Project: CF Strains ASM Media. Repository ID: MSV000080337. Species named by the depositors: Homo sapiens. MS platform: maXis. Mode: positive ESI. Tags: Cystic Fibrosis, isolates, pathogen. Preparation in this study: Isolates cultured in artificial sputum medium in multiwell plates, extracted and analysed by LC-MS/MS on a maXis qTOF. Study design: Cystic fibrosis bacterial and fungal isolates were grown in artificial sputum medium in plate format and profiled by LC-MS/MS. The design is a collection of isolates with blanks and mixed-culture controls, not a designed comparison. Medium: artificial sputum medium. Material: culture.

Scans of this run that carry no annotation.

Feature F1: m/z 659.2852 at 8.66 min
s, above 50% of base peak: 659.286
w, below 15%: 495.269, 323.191, 251.095, 260.178, 257.109, 117.096, 621.401, 337.210, 355.179, 370.211, 520.491, 305.174, 147.117, 375.277, 324.187, 371.168, 407.209, 161.080, 219.178, 233.116, 423.306

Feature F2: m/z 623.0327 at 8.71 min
s, above 50% of base peak: 623.032, 477.990, 115.088, 540.012
m, 15-50%: 351.306, 455.987, 371.972, 265.277, 393.971, 252.265, 264.270, 540.999, 365.313, 371.329, 620.387, 299.217, 349.965, 568.028, 287.954, 290.926, 239.241, 329.093

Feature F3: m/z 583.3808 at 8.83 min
s, above 50% of base peak: 583.381, 437.324
m, 15-50%: 283.263, 385.220, 239.161, 187.059, 386.224
w, below 15%: 184.076, 284.265, 245.233, 397.365, 398.367, 387.224, 421.242, 264.269, 240.171, 307.244, 326.222, 215.025, 301.135, 112.092, 271.731

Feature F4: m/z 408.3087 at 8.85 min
s, above 50% of base peak: 250.176, 184.076, 264.270, 182.083
m, 15-50%: 95.037, 358.773, 167.066, 307.206, 150.087, 199.020, 119.091, 126.949, 211.929, 94.028, 149.135, 251.187, 376.815, 405.290, 287.165, 166.063, 266.171, 267.176

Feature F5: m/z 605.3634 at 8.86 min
s, above 50% of base peak: 407.201
m, 15-50%: 408.206
w, below 15%: 603.397, 603.454, 544.384, 521.396, 149.017, 215.095, 261.147, 264.276, 83.090, 587.353, 99.953, 371.164, 433.328, 202.074, 314.217, 379.172, 104.109, 125.070, 435.238, 483.950

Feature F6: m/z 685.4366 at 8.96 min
s, above 50% of base peak: 685.438
m, 15-50%: 184.077
w, below 15%: 412.324, 261.183, 682.348, 445.293, 507.078, 373.274, 301.211, 431.323, 95.083, 433.266, 245.159, 260.161, 649.440, 243.295, 137.134, 237.222, 432.104, 529.363, 124.114, 196.028

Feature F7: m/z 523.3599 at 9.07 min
s, above 50% of base peak: 523.359
m, 15-50%: 211.095, 313.275, 212.100, 257.253, 190.133, 211.131
w, below 15%: 351.208, 163.150, 480.328, 95.085, 238.108, 256.263, 323.367, 89.062, 264.271, 277.904, 184.886, 507.553, 97.104, 145.010, 486.276

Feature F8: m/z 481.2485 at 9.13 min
s, above 50% of base peak: 481.246
m, 15-50%: 425.185, 275.085, 326.288, 147.086
w, below 15%: 169.016, 253.093, 81.074, 177.973, 197.067, 387.971, 309.296, 426.186, 171.101, 193.078, 302.161, 479.339, 203.118, 80.949, 249.030, 235.049, 440.290

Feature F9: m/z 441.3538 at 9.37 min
s, above 50% of base peak: 441.354
w, below 15%: 120.079, 125.130, 402.314, 184.065, 298.162, 439.402, 327.099, 185.016, 339.227, 258.965, 145.055, 181.118, 399.229, 264.273, 290.198, 406.291, 425.345, 266.965, 276.047, 439.318, 280.294

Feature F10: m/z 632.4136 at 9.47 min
s, above 50% of base peak: 632.410
m, 15-50%: 572.379, 308.145, 293.170, 67.919, 294.187, 235.166
w, below 15%: 264.278, 173.090, 329.180, 393.417, 269.096, 491.285, 517.222, 161.060, 183.104, 87.044, 224.061, 266.141, 216.134, 519.381, 175.134

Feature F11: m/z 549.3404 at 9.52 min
s, above 50% of base peak: 264.268
m, 15-50%: 546.379, 183.067, 137.058, 547.382, 282.276, 278.286, 218.761, 549.339
w, below 15%: 223.128, 252.265, 264.309, 189.014, 166.065, 201.168, 209.081, 279.141, 406.251, 457.354, 376.183, 437.217, 508.081

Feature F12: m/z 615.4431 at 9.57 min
s, above 50% of base peak: 615.446
m, 15-50%: 159.113
w, below 15%: 240.124, 535.339, 261.176, 613.483, 612.592, 127.041, 221.190, 397.381, 581.802, 163.112, 612.405, 593.240, 284.815, 308.912, 101.075, 403.455, 481.435, 569.421, 465.363, 223.065

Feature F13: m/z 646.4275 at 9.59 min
s, above 50% of base peak: 646.432
m, 15-50%: 262.141, 586.406, 534.301, 234.150, 260.162, 223.101, 264.270, 277.138, 280.156, 207.141, 234.097, 117.083, 535.306, 644.505, 644.436
w, below 15%: 589.364, 179.187, 282.161, 216.196, 477.252, 643.436

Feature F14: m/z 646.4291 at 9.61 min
s, above 50% of base peak: 646.428
m, 15-50%: 534.291, 587.422, 280.156, 234.149, 474.282, 644.411
w, below 15%: 283.117, 250.142, 264.267, 644.535, 643.516, 644.446, 176.150, 262.151, 586.409, 177.078, 117.092, 644.483, 101.059, 247.058, 263.146

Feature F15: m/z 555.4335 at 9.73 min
s, above 50% of base peak: 236.128, 391.279, 264.270
m, 15-50%: 265.268, 190.125, 254.141, 208.134, 553.329, 142.942, 392.284, 218.117, 209.115, 252.269
w, below 15%: 386.230, 303.159, 133.089, 162.127, 163.112, 216.098, 237.128, 274.118, 121.026

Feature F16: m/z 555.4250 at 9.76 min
s, above 50% of base peak: 236.128, 264.268
m, 15-50%: 391.285, 265.270, 190.124, 392.292, 254.137, 208.138, 237.133, 252.268, 166.100, 253.270, 552.630, 279.151, 162.154, 199.149
w, below 15%: 282.277, 413.256, 260.168, 123.113, 216.097, 551.619

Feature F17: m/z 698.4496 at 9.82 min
s, above 50% of base peak: 698.454
m, 15-50%: 261.173, 200.122, 87.047, 306.809, 233.172
w, below 15%: 99.116, 417.248, 399.238, 413.271, 99.098, 235.154, 696.453, 157.128, 258.167, 543.349, 120.969, 287.179, 282.849, 317.949, 637.470, 311.271

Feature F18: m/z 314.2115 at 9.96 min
s, above 50% of base peak: 175.062, 314.208
m, 15-50%: 312.327, 188.071, 174.053, 186.053, 189.078, 202.086, 91.057, 187.057
w, below 15%: 116.111, 173.088, 312.192, 132.047, 133.050, 177.072, 212.865, 214.216, 147.095, 214.079, 100.074, 130.122

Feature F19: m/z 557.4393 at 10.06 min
s, above 50% of base peak: 557.442
w, below 15%: 236.121, 158.174, 282.279, 284.296, 487.403, 208.101, 162.104, 515.311, 457.270, 517.444, 295.259, 253.271, 315.286, 425.022, 513.356, 185.105, 213.091, 277.172, 340.356, 166.091, 386.384

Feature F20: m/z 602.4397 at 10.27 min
s, above 50% of base peak: 602.439
m, 15-50%: 490.316, 600.423, 488.295, 600.458, 545.368, 491.307, 225.074, 207.064
w, below 15%: 488.351, 246.150, 376.167, 273.165, 599.566, 287.169, 492.321, 554.962, 131.847, 443.148, 205.121, 182.118, 156.143

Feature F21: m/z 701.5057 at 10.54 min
s, above 50% of base peak: 563.501
m, 15-50%: 701.506, 564.510, 184.073, 260.165, 157.122, 261.172, 177.119, 273.204, 255.155
w, below 15%: 258.154, 580.456, 604.534, 234.180, 233.171, 699.531, 184.103, 351.264, 206.141, 287.684, 251.237, 287.192

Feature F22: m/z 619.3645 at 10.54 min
s, above 50% of base peak: 619.365, 264.266
m, 15-50%: 617.515, 540.004, 393.970, 574.366, 413.989, 394.021, 333.228, 393.287, 511.262, 563.768, 351.976, 123.014, 350.051, 406.212, 242.298, 363.314, 114.091, 214.079, 264.163, 214.260

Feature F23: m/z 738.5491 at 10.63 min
s, above 50% of base peak: 738.550, 184.073
m, 15-50%: 599.500, 164.009
w, below 15%: 735.461, 600.512, 736.484, 576.516, 735.560, 313.307, 513.269, 165.170, 115.057, 415.225, 341.016, 482.395, 583.851, 192.145, 435.241, 570.518, 642.528, 734.563

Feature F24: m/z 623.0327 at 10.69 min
s, above 50% of base peak: 264.268, 540.000, 623.029
m, 15-50%: 413.972, 620.365, 310.307, 351.958, 621.505, 350.969, 351.298, 212.917, 562.323, 272.200, 367.981, 292.930, 512.259, 139.059, 184.146, 331.018, 394.067, 455.990, 263.959

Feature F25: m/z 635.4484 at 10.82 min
s, above 50% of base peak: 635.448, 264.272
m, 15-50%: 633.429, 523.333, 283.265, 311.297
w, below 15%: 186.998, 235.236, 266.277, 191.130, 320.873, 157.086, 521.358, 477.316, 447.360, 248.234, 286.213, 591.847, 614.627, 441.794, 522.311, 620.406

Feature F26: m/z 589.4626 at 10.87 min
s, above 50% of base peak: 587.549
w, below 15%: 264.274, 221.146, 85.104, 340.946, 370.345, 349.196, 310.316, 380.746, 315.278, 487.503, 337.209, 250.255, 586.486, 349.314, 480.310, 327.328, 503.120, 545.580, 345.203, 241.052, 555.388

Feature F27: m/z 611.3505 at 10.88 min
s, above 50% of base peak: 313.181
m, 15-50%: 553.389, 609.344, 554.393
w, below 15%: 299.303, 283.260, 581.428, 88.048, 312.297, 314.269, 607.560, 223.059, 298.138, 335.215, 327.334, 107.967, 312.166, 554.455, 241.069, 307.307, 608.599, 283.181

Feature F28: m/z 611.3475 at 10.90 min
s, above 50% of base peak: 313.180, 553.389
m, 15-50%: 554.392
w, below 15%: 314.183, 315.191, 283.256, 241.072, 609.345, 555.381, 169.045, 281.297, 260.163, 141.040, 263.240, 87.037, 256.247, 611.340, 181.161, 312.170, 195.066, 126.061, 336.338

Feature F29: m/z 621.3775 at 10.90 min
s, above 50% of base peak: 313.181
m, 15-50%: 553.390, 619.367, 314.182, 115.086, 315.181
w, below 15%: 554.398, 264.273, 263.203, 103.083, 110.076, 555.391, 258.198, 479.000, 289.941, 559.015, 553.567, 619.467, 177.110, 282.279, 347.128, 239.139

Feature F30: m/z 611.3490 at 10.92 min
s, above 50% of base peak: 313.181
m, 15-50%: 553.392, 554.391, 263.203, 314.184, 609.336
w, below 15%: 282.277, 407.234, 556.383, 315.180, 593.305, 266.963, 283.262, 309.192, 203.125, 576.050, 555.409, 552.021, 609.458, 310.310, 313.228, 609.641
